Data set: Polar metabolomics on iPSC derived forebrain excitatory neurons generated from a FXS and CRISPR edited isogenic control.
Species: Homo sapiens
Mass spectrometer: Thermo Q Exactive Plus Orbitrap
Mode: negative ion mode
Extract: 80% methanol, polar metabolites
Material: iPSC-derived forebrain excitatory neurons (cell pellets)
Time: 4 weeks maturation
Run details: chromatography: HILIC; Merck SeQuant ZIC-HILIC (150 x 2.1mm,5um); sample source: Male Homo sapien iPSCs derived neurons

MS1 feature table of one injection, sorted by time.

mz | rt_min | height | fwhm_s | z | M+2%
141.020 | 4.55 | 6.9e4 | 10 | - | -
107.060 | 4.55 | 6.9e4 | 19 | - | -
188.082 | 4.55 | 6.7e4 | 13 | - | -
180.041 | 4.55 | 6.7e4 | 39 | - | -
206.068 | 4.55 | 6.4e4 | 30 | - | -
120.032 | 4.55 | 6.2e4 | 13 | - | -
175.025 | 4.55 | 6.2e4 | 6 | - | -
148.070 | 4.55 | 6.2e4 | 49 | - | -
186.067 | 4.55 | 6.0e4 | 13 | - | -
296.127 | 4.55 | 5.8e4 | 81 | - | -
228.052 | 4.55 | 5.8e4 | 4 | - | -
208.062 | 4.55 | 5.7e4 | 19 | - | -
257.079 | 4.55 | 5.6e4 | 14 | - | -
127.014 | 4.55 | 5.4e4 | 14 | - | -
145.059 | 4.55 | 5.4e4 | 12 | - | -
153.066 | 4.55 | 5.4e4 | 30 | - | -
168.041 | 4.55 | 5.4e4 | 19 | - | -
76.987 | 4.55 | 5.2e4 | 7 | - | -
179.093 | 4.55 | 5.0e4 | 6 | - | -
225.078 | 4.55 | 5.0e4 | 4 | - | -
173.065 | 4.55 | 4.9e4 | 13 | - | -
123.038 | 4.55 | 4.9e4 | 20 | - | -
190.081 | 4.55 | 4.9e4 | 9 | - | -
290.116 | 4.55 | 4.8e4 | 4 | - | -
160.087 | 4.55 | 4.8e4 | 10 | - | -
273.111 | 4.55 | 4.7e4 | 4 | - | -
256.120 | 4.55 | 4.7e4 | 42 | - | -
151.014 | 4.55 | 4.6e4 | 13 | - | -
283.095 | 4.55 | 4.5e4 | 7 | - | -
192.088 | 4.55 | 4.5e4 | 12 | - | -
240.108 | 4.55 | 4.0e4 | 4 | - | -
72.008 | 4.55 | 3.9e4 | 12 | - | -
305.127 | 4.55 | 3.9e4 | 4 | - | -
147.075 | 4.55 | 3.9e4 | 7 | - | -
197.046 | 4.55 | 3.8e4 | 6 | - | -
272.127 | 4.55 | 3.7e4 | 4 | - | -
298.106 | 4.55 | 3.3e4 | 4 | - | -
321.122 | 4.55 | 3.3e4 | 4 | - | -
247.084 | 4.55 | 3.3e4 | 4 | - | -
229.092 | 4.55 | 3.2e4 | 4 | - | -
227.057 | 4.55 | 3.2e4 | 4 | - | -
302.060 | 4.55 | 3.2e4 | 17 | - | -
262.085 | 4.55 | 3.1e4 | 4 | - | -
272.116 | 4.55 | 3.1e4 | 4 | - | -
164.057 | 4.57 | 5.1e4 | 32 | - | -
124.059 | 4.57 | 4.6e4 | 12 | - | -
437.214 | 4.58 | 2.0e5 | 13 | 1 | 2
146.081 | 4.60 | 1.3e5 | 22 | - | -
303.081 | 4.60 | 1.1e5 | 19 | - | -
106.043 | 4.60 | 6.7e4 | 6 | - | -
113.023 | 4.60 | 6.0e4 | 7 | - | -
186.041 | 4.60 | 5.9e4 | 22 | - | -
71.012 | 4.60 | 5.6e4 | 59 | - | -
73.016 | 4.60 | 5.1e4 | 20 | - | -
322.077 | 4.60 | 4.9e4 | 16 | - | -
124.014 | 4.60 | 4.4e4 | 12 | - | -
221.068 | 4.60 | 4.1e4 | 10 | - | -
110.071 | 4.60 | 4.0e4 | 7 | - | -
459.197 | 4.62 | 5.9e4 | 14 | - | -
132.867 | 4.62 | 4.9e4 | 7 | - | -
167.045 | 4.62 | 4.0e4 | 7 | - | -
235.083 | 4.62 | 3.2e4 | 4 | - | -
240.085 | 4.65 | 1.7e5 | 20 | - | -
262.067 | 4.65 | 7.6e4 | 21 | - | -
192.041 | 4.65 | 4.5e4 | 6 | - | -
139.006 | 4.65 | 3.8e4 | 6 | - | -
107.031 | 4.65 | 3.5e4 | 7 | - | -
80.010 | 4.65 | 3.5e4 | 7 | - | -
141.091 | 4.65 | 3.3e4 | 6 | - | -
281.099 | 4.67 | 8.3e4 | 28 | - | -
103.998 | 4.67 | 5.9e4 | 77 | - | -
127.014 | 4.67 | 4.9e4 | 7 | - | -
176.093 | 4.67 | 4.2e4 | 16 | - | -
79.956 | 4.67 | 3.9e4 | 16 | - | -
88.039 | 4.69 | 2.2e5 | 29 | - | -
243.081 | 4.69 | 9.5e4 | 17 | - | -
106.980 | 4.69 | 7.3e4 | 19 | - | -
210.088 | 4.72 | 6.6e4 | 23 | - | -
117.020 | 4.74 | 2.5e5 | 9 | - | -
84.950 | 4.74 | 2.3e5 | 12 | - | -
219.088 | 4.74 | 1.1e5 | 100 | - | -
192.077 | 4.74 | 6.1e4 | 59 | - | -
126.055 | 4.74 | 5.9e4 | 19 | - | -
121.003 | 4.74 | 4.7e4 | 13 | - | -
149.071 | 4.74 | 4.6e4 | 7 | - | -
109.051 | 4.74 | 4.5e4 | 9 | - | -
123.038 | 4.74 | 4.1e4 | 7 | - | -
119.048 | 4.74 | 3.9e4 | 7 | - | -
192.088 | 4.74 | 3.8e4 | 7 | - | -
167.931 | 4.74 | 3.8e4 | 7 | - | -
93.027 | 4.74 | 3.8e4 | 6 | - | -
188.046 | 4.74 | 3.7e4 | 13 | - | -
162.041 | 4.74 | 3.7e4 | 16 | - | -
171.030 | 4.74 | 3.7e4 | 7 | - | -
163.070 | 4.74 | 3.2e4 | 6 | - | -
99.055 | 4.77 | 5.3e4 | 9 | - | -
251.079 | 4.77 | 4.4e4 | 14 | - | -
163.025 | 4.77 | 3.8e4 | 12 | - | -
110.071 | 4.77 | 3.6e4 | 6 | - | -
112.050 | 4.79 | 2.3e5 | 22 | - | -
130.050 | 4.81 | 1.8e5 | 22 | - | -
117.055 | 4.81 | 3.7e4 | 7 | - | -
190.081 | 4.84 | 3.9e4 | 17 | - | -
181.050 | 4.86 | 1.8e5 | 16 | - | -
468.129 | 4.86 | 1.0e5 | 4 | - | -
174.030 | 4.89 | 4.2e4 | 22 | - | -
126.055 | 4.89 | 3.8e4 | 6 | - | -
155.107 | 4.89 | 3.4e4 | 6 | - | -
166.017 | 4.91 | 1.2e5 | 23 | - | -
143.070 | 4.91 | 7.7e4 | 50 | - | -
416.098 | 4.91 | 7.7e4 | 27 | - | -
113.023 | 4.91 | 4.9e4 | 12 | - | -
154.946 | 4.91 | 4.7e4 | 14 | - | -
124.059 | 4.91 | 4.4e4 | 10 | - | -
339.060 | 4.91 | 3.8e4 | 11 | - | -
164.077 | 4.93 | 1.2e5 | 14 | - | -
243.062 | 4.93 | 8.4e4 | 12 | - | -
306.058 | 4.93 | 6.0e4 | 9 | - | -
314.101 | 4.93 | 4.7e4 | 12 | - | -
136.998 | 4.93 | 4.0e4 | 17 | - | -
284.031 | 4.94 | 3.9e4 | 16 | - | -
117.020 | 4.96 | 2.6e5 | 22 | - | -
238.128 | 4.96 | 1.2e5 | 29 | - | -
146.045 | 4.96 | 9.8e4 | 14 | - | -
165.068 | 4.96 | 8.7e4 | 11 | - | -
170.071 | 4.96 | 7.4e4 | 38 | - | -
131.060 | 4.96 | 7.4e4 | 14 | - | -
141.020 | 4.96 | 7.1e4 | 16 | - | -
408.142 | 4.96 | 6.4e4 | 11 | 1 | -
353.115 | 4.96 | 6.3e4 | 15 | - | -
124.039 | 4.96 | 5.9e4 | 55 | - | -
182.012 | 4.96 | 5.7e4 | 27 | - | -
234.100 | 4.96 | 5.5e4 | 14 | - | -
201.041 | 4.96 | 5.3e4 | 58 | - | -
192.088 | 4.96 | 5.1e4 | 11 | - | -
160.087 | 4.96 | 4.8e4 | 7 | - | -
167.045 | 4.96 | 4.5e4 | 14 | - | -
186.041 | 4.96 | 4.3e4 | 6 | - | -
194.056 | 4.96 | 3.9e4 | 19 | - | -
279.039 | 4.96 | 3.2e4 | 9 | - | -
282.052 | 4.96 | 3.1e4 | 13 | - | -
375.160 | 4.96 | 9.3e4 | 17 | - | -
204.064 | 4.98 | 2.2e5 | 20 | - | -
180.066 | 4.98 | 2.1e5 | 14 | - | -
338.037 | 4.98 | 1.8e5 | 20 | 1 | -
162.055 | 4.98 | 6.6e4 | 30 | - | -
132.867 | 4.98 | 6.0e4 | 22 | - | -
139.006 | 4.98 | 5.9e4 | 33 | - | -
151.070 | 4.98 | 5.6e4 | 14 | - | -
168.077 | 4.98 | 3.8e4 | 7 | - | -
369.131 | 4.98 | 3.7e4 | 10 | - | -
156.066 | 4.98 | 3.6e4 | 7 | - | -
385.071 | 4.98 | 3.5e4 | 11 | 1 | 31
222.030 | 4.98 | 3.4e4 | 11 | - | -
457.271 | 4.98 | 3.3e4 | 19 | 1 | -
538.194 | 4.99 | 6.0e4 | 9 | 1 | -
249.049 | 5.01 | 2.7e5 | 23 | 1 | -
170.996 | 5.01 | 2.2e5 | 39 | - | -
391.126 | 5.01 | 8.2e4 | 14 | - | -
108.044 | 5.01 | 7.3e4 | 124 | - | -
72.008 | 5.01 | 6.8e4 | 27 | - | -
208.062 | 5.01 | 5.7e4 | 27 | - | -
73.016 | 5.01 | 5.2e4 | 9 | - | -
457.097 | 5.01 | 4.6e4 | 17 | - | -
127.075 | 5.01 | 4.6e4 | 29 | - | -
308.127 | 5.01 | 4.3e4 | 6 | - | -
118.065 | 5.01 | 4.0e4 | 7 | - | -
174.086 | 5.01 | 3.6e4 | 10 | - | -
135.970 | 5.03 | 1.0e5 | 165 | - | -
165.018 | 5.03 | 6.0e4 | 55 | - | -
155.045 | 5.03 | 4.8e4 | 29 | - | -
163.039 | 5.03 | 4.3e4 | 17 | - | -
147.075 | 5.03 | 3.7e4 | 7 | - | -
185.154 | 5.03 | 3.2e4 | 7 | - | -
206.049 | 5.05 | 2.0e5 | 16 | - | -
192.066 | 5.05 | 1.5e5 | 22 | - | -
140.071 | 5.05 | 6.1e4 | 35 | - | -
152.082 | 5.05 | 5.2e4 | 24 | - | -
92.013 | 5.05 | 4.8e4 | 17 | - | -
110.071 | 5.05 | 4.6e4 | 6 | - | -
126.055 | 5.05 | 4.6e4 | 6 | - | -
265.148 | 5.05 | 4.4e4 | 27 | - | -
123.038 | 5.05 | 3.9e4 | 12 | - | -
133.991 | 5.08 | 5.1e4 | 9 | - | -
356.160 | 5.08 | 3.9e4 | 27 | - | -
220.101 | 5.08 | 3.5e4 | 17 | - | -
115.014 | 5.10 | 1.2e5 | 16 | - | -
165.091 | 5.10 | 9.7e4 | 119 | - | -
178.073 | 5.10 | 7.5e4 | 19 | - | -
100.003 | 5.10 | 5.9e4 | 16 | - | -
188.082 | 5.10 | 5.2e4 | 26 | - | -
310.029 | 5.10 | 5.2e4 | 26 | - | -
170.081 | 5.10 | 4.4e4 | 13 | - | -
190.081 | 5.10 | 4.2e4 | 17 | - | -
137.071 | 5.13 | 7.3e4 | 10 | - | -
186.041 | 5.13 | 6.7e4 | 17 | - | -
78.958 | 5.13 | 6.7e4 | 62 | - | -
109.003 | 5.13 | 6.7e4 | 10 | - | -
127.014 | 5.13 | 6.6e4 | 22 | - | -
139.014 | 5.13 | 6.5e4 | 119 | - | -
